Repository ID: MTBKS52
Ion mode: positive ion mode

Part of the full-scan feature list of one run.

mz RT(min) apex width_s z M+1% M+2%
184.991 10.75 2.4e1 6 - - -
452.253 10.75 7.1e0 6 - - -
114.977 10.75 7.1e0 4 - - -
130.972 10.76 2.3e1 13 - - -
111.985 10.77 1.6e1 6 - - -
139.996 10.78 2.8e1 5 - - -
128.956 10.82 3.1e1 24 - - -
115.968 10.82 2.5e1 9 - - -
112.518 10.82 1.2e1 5 - - -
477.287 10.82 1.4e1 4 - - -
111.523 10.85 2.6e1 55 - - -
145.953 10.85 1.1e1 4 - - -
519.335 10.86 3.4e1 6 - - -
110.523 10.86 7.1e0 11 - - -
102.097 10.87 1.5e1 4 - - -
258.893 10.87 7.1e0 5 - - -
139.026 10.87 6.1e0 3 - - -
110.022 10.88 3.4e1 14 - - -
112.966 10.88 9.4e0 4 - - -
348.145 10.88 8.1e0 4 - - -
125.964 10.88 6.0e0 4 - - -
112.524 10.90 1.4e1 11 - - -
184.992 10.92 2.1e1 4 - - -
113.020 10.92 1.8e1 7 - - -
158.006 10.94 7.1e0 4 - - -
156.000 10.95 5.1e0 10 - - -
112.519 10.96 1.4e1 11 - - -
101.075 10.97 1.0e1 9 - - -
506.275 10.97 9.6e0 4 - - -
142.961 10.97 6.1e0 3 - - -
487.256 10.98 2.7e1 9 - - -
113.023 10.98 1.5e1 5 - - -
101.011 10.98 5.1e0 4 - - -
184.989 10.98 2.2e1 5 - - -
102.096 10.99 1.8e1 5 - - -
528.259 10.99 7.1e0 6 - - -
114.974 10.99 5.1e0 5 - - -
701.400 11.01 5.1e0 4 - - -
245.894 11.01 5.1e0 5 - - -
101.100 11.01 5.1e0 4 - - -
139.996 11.03 2.9e1 7 - - -
144.989 11.04 9.1e0 3 - - -
139.993 11.04 3.5e1 12 - - -
334.253 11.04 3.2e1 5 - - -
102.035 11.04 6.1e0 8 - - -
155.005 11.05 2.8e1 5 - - -
102.091 11.05 1.1e1 4 - - -
182.989 11.06 2.6e1 5 - - -
117.962 11.06 1.3e1 4 - - -
243.888 11.07 1.3e1 3 - - -
494.323 11.07 7.1e0 4 - - -
479.308 11.09 4.6e1 6 - - -
110.025 11.09 2.6e1 5 - - -
201.013 11.10 2.4e1 6 - - -
115.968 11.10 2.1e1 16 - - -
635.208 11.10 1.6e1 3 - - -
111.988 11.11 1.3e1 10 - - -
102.126 11.11 6.5e0 7 - - -
130.971 11.12 2.3e1 16 - - -
159.966 11.12 8.1e0 4 - - -
522.351 11.14 4.2e1 4 - - -
535.227 11.14 7.9e0 8 - - -
111.984 11.15 1.2e1 8 - - -
185.998 11.15 9.1e0 4 - - -
154.995 11.15 1.9e1 4 - - -
635.221 11.16 2.1e1 7 - - -
452.247 11.16 2.0e1 5 - - -
144.984 11.16 1.0e1 3 - - -
182.983 11.17 2.3e1 3 - - -
184.991 11.18 3.7e1 7 - - -
130.014 11.18 5.1e0 7 - - -
100.016 11.20 1.0e1 11 - - -
558.160 11.20 9.1e0 5 - - -
112.957 11.20 8.9e0 3 - - -
335.264 11.21 1.4e1 4 - - -
107.075 11.22 5.5e0 3 - - -
113.017 11.23 1.6e1 8 - - -
269.184 11.23 5.1e0 5 - - -
537.318 11.24 2.4e1 7 - - -
182.202 11.24 5.1e0 3 - - -
102.039 11.24 5.1e0 3 - - -
505.265 11.25 3.6e1 9 - - -
523.300 11.25 2.4e1 4 - - -
334.249 11.25 2.2e1 7 - - -
337.285 11.25 1.9e1 15 - - -
532.356 11.25 1.3e1 7 - - -
154.996 11.26 2.4e1 6 - - -
112.964 11.26 9.1e0 3 - - -
139.995 11.28 3.5e1 10 - - -
158.969 11.30 4.2e1 17 - - -
163.992 11.30 6.1e0 4 - - -
469.248 11.31 3.4e1 6 - - -
111.982 11.31 1.2e1 6 - - -
498.325 11.31 7.1e0 6 - - -
169.981 11.31 7.1e0 4 - - -
137.972 11.31 5.1e0 8 - - -
128.957 11.34 2.7e1 13 - - -
112.968 11.34 8.1e0 4 - - -
110.021 11.35 3.6e1 20 - - -
201.016 11.35 1.8e1 5 - - -
144.988 11.35 1.1e1 9 - - -
569.245 11.35 8.1e0 6 - - -
482.322 11.36 1.2e1 5 - - -
261.235 11.36 1.1e1 5 - - -
112.528 11.36 8.1e0 6 - - -
243.894 11.36 7.1e0 4 - - -
111.524 11.37 2.8e1 8 - - -
471.261 11.37 9.2e0 4 - - -
107.074 11.37 6.1e0 5 - - -
158.966 11.38 3.7e1 9 - - -
336.276 11.38 2.8e1 3 - - -
635.219 11.40 2.5e1 6 - - -
452.249 11.40 2.3e1 6 - - -
113.022 11.40 1.6e1 14 - - -
619.266 11.40 1.0e1 5 - - -
100.013 11.40 9.1e0 15 - - -
241.895 11.41 1.8e1 2 - - -
287.632 11.41 1.4e1 4 - - -
561.187 11.42 7.1e0 5 - - -
452.249 11.42 2.3e1 6 - - -
102.096 11.42 1.7e1 14 - - -
110.520 11.42 6.1e0 7 - - -
201.013 11.43 2.1e1 7 - - -
130.967 11.43 1.6e1 3 - - -
596.315 11.43 1.1e1 6 - - -
158.001 11.43 1.0e1 4 - - -
101.013 11.43 6.1e0 7 - - -
110.025 11.44 3.4e1 4 - - -
333.247 11.44 2.7e1 4 - - -
107.072 11.44 4.5e0 4 - - -
158.968 11.45 3.7e1 6 - - -
497.313 11.45 2.0e1 4 - - -
165.996 11.45 1.2e1 6 - - -
617.230 11.45 5.1e0 5 - - -
100.964 11.45 5.1e0 11 - - -
100.512 11.46 3.5e1 18 - - -
498.323 11.46 8.1e0 6 - - -
115.970 11.47 2.4e1 16 - - -
469.232 11.47 2.0e1 9 - - -
140.968 11.48 9.1e0 3 - - -
149.957 11.48 6.1e0 4 - - -
101.515 11.48 5.1e0 4 - - -
155.002 11.49 2.3e1 10 - - -
452.242 11.49 1.5e1 2 - - -
101.068 11.49 8.3e0 5 - - -
100.017 11.50 9.8e0 8 - - -
159.976 11.51 1.0e1 5 - - -
632.197 11.51 5.1e0 4 - - -
479.311 11.53 3.1e1 5 - - -
497.325 11.53 1.7e1 5 - - -
102.132 11.53 6.4e0 3 - - -
507.292 11.53 1.9e1 5 - - -
523.064 11.53 5.1e0 4 - - -
114.972 11.53 4.9e0 5 - - -
184.991 11.54 3.2e1 10 - - -
529.273 11.54 5.1e0 6 - - -
112.522 11.55 1.7e1 6 - - -
142.997 11.55 1.2e1 4 - - -
102.097 11.56 1.4e1 3 - - -
113.966 11.57 4.1e1 3 - - -
412.211 11.57 1.0e1 4 - - -
130.972 11.58 1.7e1 8 - - -
258.902 11.58 9.1e0 4 - - -
178.997 11.58 7.1e0 6 - - -
101.008 11.58 5.1e0 4 - - -
487.252 11.58 3.9e1 6 - - -
275.215 11.58 7.1e0 4 - - -
309.220 11.58 6.1e0 5 - - -
286.128 11.58 6.1e0 3 - - -
182.980 11.59 2.6e1 8 - - -
115.973 11.59 2.5e1 6 - - -
333.250 11.61 2.2e1 10 - - -
130.972 11.61 1.7e1 8 - - -
101.075 11.61 1.3e1 5 - - -
100.021 11.62 7.3e0 2 - - -
143.964 11.63 2.6e1 5 - - -
145.954 11.63 1.2e1 4 - - -
114.019 11.63 5.1e0 3 - - -
130.970 11.64 1.6e1 11 - - -
155.005 11.65 2.4e1 6 - - -
532.352 11.65 1.1e1 6 - - -
117.965 11.65 1.1e1 5 - - -
113.521 11.65 5.1e0 3 - - -
353.282 11.67 3.5e1 6 - - -
112.524 11.68 1.9e1 4 - - -
522.299 11.69 2.6e1 4 - - -
145.957 11.69 1.8e1 3 - - -
130.976 11.69 1.2e1 5 - - -
101.512 11.69 9.1e0 4 - - -
287.647 11.69 5.7e0 3 - - -
489.271 11.70 1.7e1 10 - - -
113.020 11.71 2.0e1 10 - - -
102.094 11.71 1.2e1 14 - - -
100.511 11.72 4.2e1 10 - - -
286.912 11.72 5.1e0 5 - - -
137.978 11.73 9.1e0 4 - - -
141.005 11.74 1.9e1 7 - - -
111.524 11.75 3.1e1 19 - - -
112.523 11.75 2.0e1 7 - - -
145.970 11.75 6.1e0 4 - - -
